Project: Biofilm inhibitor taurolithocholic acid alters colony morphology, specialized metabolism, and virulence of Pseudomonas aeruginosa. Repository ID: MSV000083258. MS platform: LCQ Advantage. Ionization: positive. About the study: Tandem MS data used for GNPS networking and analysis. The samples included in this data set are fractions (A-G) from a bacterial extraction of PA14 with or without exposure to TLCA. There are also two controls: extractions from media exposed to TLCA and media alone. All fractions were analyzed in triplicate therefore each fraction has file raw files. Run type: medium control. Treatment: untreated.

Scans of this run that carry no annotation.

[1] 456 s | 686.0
430.8:100.0 | 429.8:94.9 | 428.8:77.3 | 685.9:25.7 | 358.4:22.5 | 360.5:17.5 | 359.5:16.5 | 286.6:9.4 | 355.8:9.3 | 356.7:9.0 | 446.6:6.7 | 428.2:6.5 | 354.8:5.1 | 284.4:4.6 | 667.6:4.4 | 445.7:4.1 | 668.5:3.1 | 299.6:3.0 | 357.5:3.0 | 374.3:2.9 | 280.8:2.9 | 341.8:2.8

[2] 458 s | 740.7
722.3:100.0 | 357.1:71.3 | 476.8:55.0 | 518.8:49.9 | 421.1:38.0 | 625.8:33.2 | 528.2:33.1 | 600.0:30.5 | 589.8:24.5 | 623.0:18.6 | 559.8:18.0 | 663.7:13.4 | 708.3:12.4 | 656.0:10.0 | 676.9:7.9

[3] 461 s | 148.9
148.8:100.0 | 131.8:5.3 | 130.6:5.0 | 116.1:3.5 | 134.5:2.3 | 101.4:1.4

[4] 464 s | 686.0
430.8:100.0 | 428.8:87.9 | 429.8:73.0 | 358.5:29.3 | 685.9:29.1 | 359.6:18.9 | 355.8:10.7 | 360.5:10.4 | 356.8:9.4 | 354.7:8.9 | 667.5:7.2 | 343.0:4.7 | 445.8:4.1 | 372.4:3.6 | 298.6:3.5 | 446.5:3.2 | 286.7:3.2 | 299.7:2.9 | 240.0:2.8 | 684.1:2.6 | 281.7:2.5 | 445.0:2.4

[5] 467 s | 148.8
148.8:100.0 | 130.7:3.9 | 120.8:3.1 | 104.9:2.0 | 138.6:1.9 | 116.3:1.5 | 129.9:1.5 | 121.9:1.1 | 68.6:1.0 | 78.8:1.0

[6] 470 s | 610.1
354.8:100.0 | 609.7:28.7 | 284.7:17.4 | 370.7:16.9 | 238.4:10.7 | 353.8:9.1 | 414.9:6.9 | 386.7:5.7 | 298.4:4.8 | 592.2:3.3 | 268.9:2.4

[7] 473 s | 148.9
148.8:100.0 | 130.7:6.1 | 131.6:3.5 | 72.7:2.8 | 120.7:2.7 | 121.8:2.3 | 106.9:1.2 | 70.6:1.2

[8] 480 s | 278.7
204.5:100.0 | 166.5:46.3 | 148.8:39.5 | 260.7:25.8 | 279.0:21.2 | 222.9:10.1 | 201.7:8.9 | 234.9:5.9 | 95.8:5.4 | 203.9:4.9 | 241.8:4.7 | 194.1:4.3 | 192.3:4.3 | 242.9:3.4 | 232.4:3.3 | 181.9:2.7 | 250.6:2.6 | 168.0:2.1 | 202.5:2.1

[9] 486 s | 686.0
430.7:100.0 | 429.8:92.3 | 428.7:85.1 | 358.4:29.2 | 360.5:25.0 | 359.6:23.7 | 685.8:13.1 | 355.7:12.0 | 356.9:10.7 | 354.7:7.9 | 684.2:6.6 | 667.4:6.3 | 268.0:4.4 | 284.7:4.4 | 651.3:4.3 | 372.6:4.3 | 445.7:3.3 | 490.7:3.0 | 340.8:2.9 | 446.9:2.8 | 342.7:2.7 | 238.1:2.5

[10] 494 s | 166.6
166.8:100.0 | 148.8:42.6 | 104.6:13.5 | 138.8:6.9 | 130.9:6.7 | 164.7:6.1 | 97.3:4.6 | 120.9:3.2 | 110.6:2.9 | 122.8:2.4 | 108.8:1.9 | 106.6:1.8 | 149.7:1.5 | 83.6:1.4 | 75.9:1.2

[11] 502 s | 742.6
720.6:100.0 | 538.4:88.1 | 740.7:85.6 | 725.6:71.4 | 611.1:61.8 | 697.9:52.5 | 604.0:50.6 | 226.8:50.2 | 732.0:48.4 | 364.9:47.4 | 670.0:44.2 | 710.8:40.4 | 350.6:26.2 | 723.9:21.2 | 660.1:19.5 | 275.9:12.8 | 716.0:10.5 | 428.4:8.1

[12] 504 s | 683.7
428.7:100.0 | 358.4:41.9 | 354.8:12.1 | 683.6:4.8 | 284.6:4.6 | 340.8:3.1 | 444.7:2.7 | 294.7:2.1

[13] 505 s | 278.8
278.9:100.0 | 204.4:62.4 | 260.8:45.2 | 221.1:33.3 | 148.6:28.9 | 261.9:18.7 | 250.7:16.4 | 264.5:15.1 | 234.3:14.6 | 231.6:13.5 | 166.9:12.4 | 218.8:11.1 | 259.6:10.3 | 152.7:9.9 | 269.6:8.8 | 232.5:7.5 | 115.8:6.7 | 202.5:5.5 | 211.3:5.0 | 111.7:3.8 | 267.1:3.7 | 179.9:3.4

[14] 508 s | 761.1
298.6:100.0 | 503.8:66.0 | 300.7:57.5 | 504.7:56.1 | 299.4:37.2 | 502.8:33.5 | 760.8:31.2 | 742.5:29.7 | 430.0:27.6 | 430.8:27.3 | 428.7:21.8 | 505.8:21.6 | 359.5:17.3 | 297.8:17.1 | 431.7:16.1 | 296.5:15.8 | 418.0:15.2 | 343.4:14.2 | 520.8:13.8 | 281.0:12.3 | 358.4:11.9 | 360.8:9.1

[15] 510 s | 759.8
298.5:100.0 | 503.7:62.1 | 429.8:55.5 | 299.5:53.5 | 428.7:44.0 | 502.7:41.9 | 504.6:33.3 | 280.9:18.2 | 300.6:17.6 | 430.8:17.1 | 358.6:13.8 | 359.6:10.0 | 281.9:9.9 | 354.7:8.6 | 741.7:8.5 | 356.8:7.8 | 414.8:7.4 | 266.7:6.1 | 742.6:5.6 | 725.4:5.1 | 343.5:5.1 | 282.6:4.7

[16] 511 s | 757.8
298.4:100.0 | 502.7:70.3 | 428.7:35.9 | 358.5:34.7 | 280.9:17.3 | 282.4:11.5 | 414.8:9.2 | 357.8:7.5 | 354.7:7.1 | 284.5:6.8 | 266.8:6.3 | 344.6:5.8 | 501.6:4.1 | 312.4:4.1 | 294.6:3.3 | 249.1:2.2 | 264.8:2.0

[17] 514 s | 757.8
298.5:100.0 | 502.6:72.6 | 428.8:38.4 | 358.3:28.5 | 280.9:14.4 | 297.8:13.3 | 354.7:12.1 | 414.6:9.6 | 266.8:7.8 | 282.6:6.4 | 758.0:6.0 | 344.4:4.0 | 341.8:2.9 | 742.5:2.7 | 325.1:2.2 | 268.8:2.1 | 740.3:2.0

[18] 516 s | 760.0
298.5:100.0 | 503.7:99.3 | 502.7:64.3 | 299.6:60.5 | 504.7:52.4 | 428.7:50.8 | 429.8:40.0 | 300.6:30.6 | 359.6:26.4 | 430.7:26.3 | 280.9:21.6 | 358.3:21.2 | 297.9:20.6 | 741.5:19.1 | 281.9:15.3 | 282.7:13.7 | 759.9:13.0 | 354.9:12.6 | 266.8:9.3 | 414.9:8.3 | 742.6:7.4 | 356.7:7.4

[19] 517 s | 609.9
354.7:100.0 | 609.8:21.6 | 298.4:10.6 | 576.7:7.8 | 284.6:7.0 | 372.3:6.3 | 370.6:5.0 | 449.6:4.0 | 266.9:2.6 | 488.5:2.5 | 592.7:2.3 | 478.1:2.2 | 354.0:2.1

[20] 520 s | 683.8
428.7:100.0 | 358.4:36.6 | 354.8:11.2 | 683.9:8.1 | 284.6:3.2 | 444.7:2.5 | 372.3:2.3 | 298.4:2.1

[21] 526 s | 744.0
744.0:100.0 | 714.0:78.1 | 545.3:77.4 | 679.3:64.3 | 253.6:47.7 | 655.3:43.0 | 658.5:34.8 | 725.3:25.7

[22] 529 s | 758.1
298.4:100.0 | 502.7:70.8 | 428.8:52.1 | 358.5:27.7 | 280.9:13.1 | 414.7:10.2 | 354.7:7.8 | 266.8:7.4 | 282.6:7.0 | 758.1:6.9 | 297.7:3.1 | 296.9:3.1 | 342.3:2.6 | 357.8:2.5 | 284.7:2.4 | 264.8:2.3 | 740.5:2.2 | 248.8:2.2

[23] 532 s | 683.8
428.7:100.0 | 358.5:33.4 | 354.7:12.8 | 284.7:5.2 | 683.7:4.2 | 298.6:2.6 | 444.7:2.5 | 357.8:2.2 | 342.2:2.1 | 340.7:2.0

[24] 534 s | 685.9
429.8:100.0 | 428.8:95.4 | 430.8:75.2 | 358.4:23.6 | 360.2:23.3 | 355.8:11.6 | 359.5:11.1 | 354.9:9.4 | 667.5:8.5 | 356.8:7.5 | 685.9:6.9 | 651.7:5.5 | 298.2:3.5 | 659.8:3.1 | 285.9:2.8 | 299.3:2.7 | 444.8:2.1 | 269.8:2.1

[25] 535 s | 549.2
549.0:100.0 | 483.7:44.9 | 530.5:36.8 | 461.2:33.0 | 500.2:32.1 | 526.3:32.0 | 512.1:29.4 | 516.5:28.0 | 437.6:26.0 | 508.4:24.9 | 513.0:24.2 | 386.6:21.4 | 494.4:20.8 | 390.5:20.6 | 458.8:20.0 | 345.0:19.2 | 517.8:18.9 | 416.9:18.8 | 489.4:18.5 | 520.8:18.1 | 519.9:15.9 | 502.8:15.6

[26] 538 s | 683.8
428.7:100.0 | 358.5:31.0 | 354.7:10.6 | 683.8:5.7 | 357.8:4.1 | 298.5:3.9 | 340.7:2.5 | 284.7:2.0

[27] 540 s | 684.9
428.8:100.0 | 429.8:53.9 | 358.6:16.1 | 359.5:15.4 | 354.7:14.6 | 444.7:5.4 | 358.0:4.9 | 684.9:4.9 | 666.7:3.8 | 284.6:2.6 | 238.6:2.4 | 355.7:2.2 | 446.2:2.2

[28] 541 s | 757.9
298.5:100.0 | 502.7:75.1 | 428.7:37.6 | 358.4:30.6 | 280.9:19.5 | 282.4:11.0 | 297.7:10.3 | 354.7:10.1 | 266.9:8.6 | 414.8:6.7 | 284.5:4.6 | 264.9:4.3 | 757.9:4.2 | 296.7:2.8 | 602.6:2.3

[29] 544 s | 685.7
429.8:100.0 | 428.8:59.1 | 430.8:23.7 | 358.4:10.3 | 359.5:7.9 | 360.4:6.6 | 354.8:6.2 | 667.4:6.1 | 355.8:4.7 | 651.5:4.1 | 444.6:3.8 | 371.6:2.9 | 356.9:2.4 | 284.8:2.1 | 685.9:2.1

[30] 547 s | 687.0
430.8:100.0 | 431.8:59.8 | 429.7:48.6 | 686.8:39.9 | 428.7:39.6 | 358.2:24.0 | 359.4:19.2 | 360.6:17.8 | 668.7:16.8 | 356.7:9.2 | 446.7:8.4 | 361.4:7.0 | 355.8:6.6 | 354.8:6.6 | 448.4:4.3 | 373.8:3.5 | 652.6:3.2 | 421.2:3.2 | 297.8:3.2

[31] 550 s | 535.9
475.8:100.0 | 505.7:60.0 | 409.4:12.0 | 298.5:9.9 | 463.0:9.8 | 423.6:8.3 | 518.7:8.1 | 503.8:7.4 | 536.0:6.4 | 474.9:5.7 | 347.4:5.6 | 395.9:5.3 | 504.8:4.3 | 491.6:4.2 | 297.0:3.7 | 311.7:3.7 | 484.8:3.5 | 497.5:3.5 | 404.9:3.2 | 519.6:3.1 | 516.8:3.0 | 502.8:2.6

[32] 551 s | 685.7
429.8:100.0 | 428.8:90.1 | 430.7:41.5 | 358.5:23.5 | 359.4:11.5 | 355.8:11.2 | 360.3:9.8 | 354.8:6.5 | 684.1:6.4 | 357.0:4.6 | 651.1:4.1 | 294.6:4.1 | 266.9:3.6 | 342.3:3.0 | 341.3:2.9 | 371.9:2.6 | 667.7:2.5 | 239.2:2.4 | 445.0:2.1 | 324.9:2.1 | 446.9:2.0

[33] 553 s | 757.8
298.5:100.0 | 502.7:61.9 | 428.7:41.8 | 358.4:21.9 | 280.9:13.5 | 414.7:13.2 | 282.6:8.5 | 354.8:7.8 | 266.8:7.6 | 297.5:7.4 | 502.0:2.8 | 294.7:2.6

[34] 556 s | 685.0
428.8:100.0 | 429.8:92.2 | 684.9:25.7 | 358.5:23.9 | 354.8:11.7 | 359.5:10.8 | 683.2:8.9 | 355.9:6.6 | 666.5:4.2 | 428.2:4.0 | 445.8:3.7 | 340.7:2.8 | 342.0:2.6 | 444.8:2.5

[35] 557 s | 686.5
430.8:100.0 | 428.8:48.1 | 429.8:35.4 | 358.4:10.9 | 359.6:10.4 | 360.5:10.0 | 356.8:9.0 | 668.6:6.6 | 354.8:4.9 | 446.4:3.3 | 284.6:2.8 | 371.3:2.0

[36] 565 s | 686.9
430.8:100.0 | 429.8:46.4 | 428.8:41.2 | 431.8:19.7 | 359.6:12.2 | 360.6:10.0 | 356.8:7.5 | 354.8:7.4 | 668.6:6.8 | 446.8:6.5 | 358.6:6.4 | 355.8:4.1 | 361.5:3.9 | 686.9:3.5 | 268.9:3.2 | 445.0:2.8

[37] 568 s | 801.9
585.2:100.0 | 783.1:72.5 | 667.1:62.1 | 754.7:53.1 | 429.5:45.8 | 732.0:32.0 | 784.0:32.0 | 490.2:29.5 | 598.2:28.6 | 751.6:26.5 | 765.7:23.5 | 769.6:23.3 | 531.9:23.3 | 757.2:23.2 | 684.2:20.6 | 748.2:20.4 | 802.1:20.0 | 758.1:18.3 | 792.5:18.2 | 627.7:17.4 | 775.1:17.2 | 382.4:14.1

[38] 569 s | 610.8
354.8:100.0 | 355.8:46.9 | 611.1:15.4 | 298.7:11.9 | 238.8:6.6 | 602.4:5.9 | 371.0:5.6 | 353.8:5.3 | 577.1:4.9 | 587.7:4.7 | 372.4:4.5 | 592.5:3.1 | 386.3:2.5 | 497.4:2.5 | 266.9:2.3 | 563.2:2.3 | 299.3:2.2 | 271.1:2.2

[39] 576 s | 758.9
502.8:100.0 | 298.5:77.0 | 428.8:43.5 | 503.7:17.4 | 280.8:17.0 | 358.4:15.8 | 299.6:13.9 | 429.8:13.3 | 266.7:10.7 | 282.7:10.3 | 354.8:7.5 | 740.6:6.7 | 297.6:5.6 | 359.5:5.2 | 284.5:5.2 | 501.9:4.6 | 414.8:3.3 | 248.8:3.1 | 342.5:2.5 | 759.0:2.4 | 736.9:2.3 | 325.1:2.1

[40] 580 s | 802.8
803.1:100.0 | 418.7:55.3 | 756.8:38.3 | 769.1:35.3 | 665.0:31.8 | 785.6:30.0 | 642.2:24.8 | 503.4:11.9

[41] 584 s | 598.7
580.7:100.0 | 485.8:84.3 | 414.6:80.5 | 472.0:73.6 | 462.7:71.3 | 576.9:59.7 | 498.5:58.8 | 302.4:55.1 | 470.4:47.6 | 453.8:37.6 | 596.7:30.5 | 554.6:23.5

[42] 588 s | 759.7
298.5:100.0 | 503.6:85.6 | 502.7:61.7 | 299.5:53.3 | 428.7:41.2 | 429.7:39.1 | 504.7:27.4 | 280.8:23.6 | 358.6:21.2 | 741.5:21.1 | 282.7:19.4 | 300.5:15.4 | 357.9:15.0 | 359.4:13.1 | 281.9:9.5 | 284.8:9.4 | 430.8:8.2 | 360.5:6.5 | 354.7:6.2 | 355.7:5.7 | 445.7:5.6 | 340.9:5.2

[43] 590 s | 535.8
475.8:100.0 | 505.7:81.1 | 409.6:11.3 | 518.4:10.2 | 423.6:9.7 | 298.3:6.0 | 535.8:5.0 | 502.5:4.2 | 395.5:4.0 | 462.8:3.8 | 474.8:3.7 | 408.8:3.5 | 481.4:3.3 | 443.8:2.6 | 347.8:2.5 | 477.0:2.3 | 504.9:2.3 | 507.7:2.3 | 493.9:2.2

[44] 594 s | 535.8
475.8:100.0 | 505.8:49.8 | 409.4:11.1 | 423.7:8.4 | 462.9:6.3 | 519.9:4.6 | 535.8:4.6 | 518.6:4.4 | 298.5:4.1 | 395.5:3.4 | 477.4:3.4 | 517.0:2.9 | 504.5:2.7 | 443.6:2.4

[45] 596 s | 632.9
606.7:100.0 | 633.1:79.6 | 558.8:73.9 | 609.4:63.1 | 408.0:52.6 | 396.1:45.4 | 431.0:24.4 | 469.6:21.8 | 420.2:13.6 | 299.6:10.0 | 440.5:8.6

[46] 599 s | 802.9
789.6:100.0 | 803.3:91.7 | 784.0:46.1 | 741.3:29.9 | 742.9:29.1 | 729.2:24.6 | 412.9:19.4 | 573.4:18.4 | 652.7:13.8 | 775.7:12.9 | 426.0:5.1

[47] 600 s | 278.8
204.4:100.0 | 278.8:73.1 | 148.8:48.7 | 242.7:44.7 | 166.6:41.2 | 240.6:32.7 | 268.9:23.8 | 220.7:19.7 | 260.9:17.6 | 261.9:13.3 | 233.0:11.6 | 193.7:11.3 | 264.6:10.7 | 229.2:10.6 | 122.8:10.1 | 202.7:9.7 | 248.0:8.5 | 203.7:8.3 | 194.8:8.1 | 85.5:7.7 | 218.7:5.6 | 234.5:5.2

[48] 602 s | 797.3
796.9:100.0 | 575.8:53.1 | 765.0:48.3 | 697.1:46.3 | 684.2:41.8 | 700.6:41.8 | 698.2:38.0 | 514.1:31.2 | 768.5:21.0 | 780.0:18.4 | 766.6:17.9 | 735.0:15.0 | 767.5:14.4 | 779.4:13.5 | 782.7:12.3 | 661.2:11.1 | 780.9:4.3

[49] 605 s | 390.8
148.9:100.0 | 278.7:67.2 | 166.6:47.6 | 260.3:18.6 | 112.5:5.6 | 278.0:3.2

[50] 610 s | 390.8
148.9:100.0 | 278.6:74.7 | 166.6:49.1 | 260.5:23.1 | 259.6:5.6 | 277.8:3.9 | 112.6:3.7

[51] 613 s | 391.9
278.6:100.0 | 148.9:69.7 | 260.4:50.2 | 166.6:30.6 | 112.5:5.6 | 277.8:4.1 | 259.3:4.1 | 279.7:2.2

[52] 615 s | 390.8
148.9:100.0 | 278.6:91.3 | 166.6:49.3 | 260.4:25.8 | 112.6:6.2 | 259.6:3.6 | 390.7:3.6

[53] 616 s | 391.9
278.6:100.0 | 148.9:74.7 | 260.3:47.9 | 166.6:34.8 | 112.4:6.1 | 258.7:5.6 | 259.4:4.9 | 279.7:3.9 | 277.9:2.8

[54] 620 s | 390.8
148.9:100.0 | 278.6:80.2 | 166.6:52.1 | 260.4:17.5 | 259.2:3.4 | 112.5:3.0 | 277.7:2.5

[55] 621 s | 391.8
278.6:100.0 | 148.8:76.0 | 260.3:69.3 | 166.7:27.0 | 259.3:7.1 | 112.5:6.7 | 149.7:2.6

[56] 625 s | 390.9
148.8:100.0 | 278.7:82.2 | 166.7:42.9 | 260.3:19.1 | 112.6:3.9 | 165.7:3.0 | 258.5:2.5 | 259.2:2.1

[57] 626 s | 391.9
278.6:100.0 | 148.9:77.0 | 260.3:62.5 | 166.7:30.3 | 112.6:7.0 | 166.1:5.0 | 279.6:3.9 | 258.3:3.1 | 259.1:2.5 | 277.8:2.1

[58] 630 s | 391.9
278.6:100.0 | 148.9:80.0 | 260.3:57.3 | 166.6:29.6 | 112.6:4.6 | 279.6:3.8 | 259.1:2.9

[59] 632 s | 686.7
430.8:100.0 | 428.8:56.4 | 429.8:39.0 | 356.9:11.2 | 446.7:9.3 | 360.4:8.4 | 355.8:8.1 | 358.6:6.3 | 668.6:6.2 | 354.8:4.9 | 359.4:4.8 | 431.7:4.2 | 357.9:3.2 | 685.1:2.9 | 652.5:2.9 | 428.1:2.6 | 444.5:2.1

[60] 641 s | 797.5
788.3:100.0 | 721.5:25.9 | 774.4:22.4 | 766.7:17.4 | 691.2:15.4
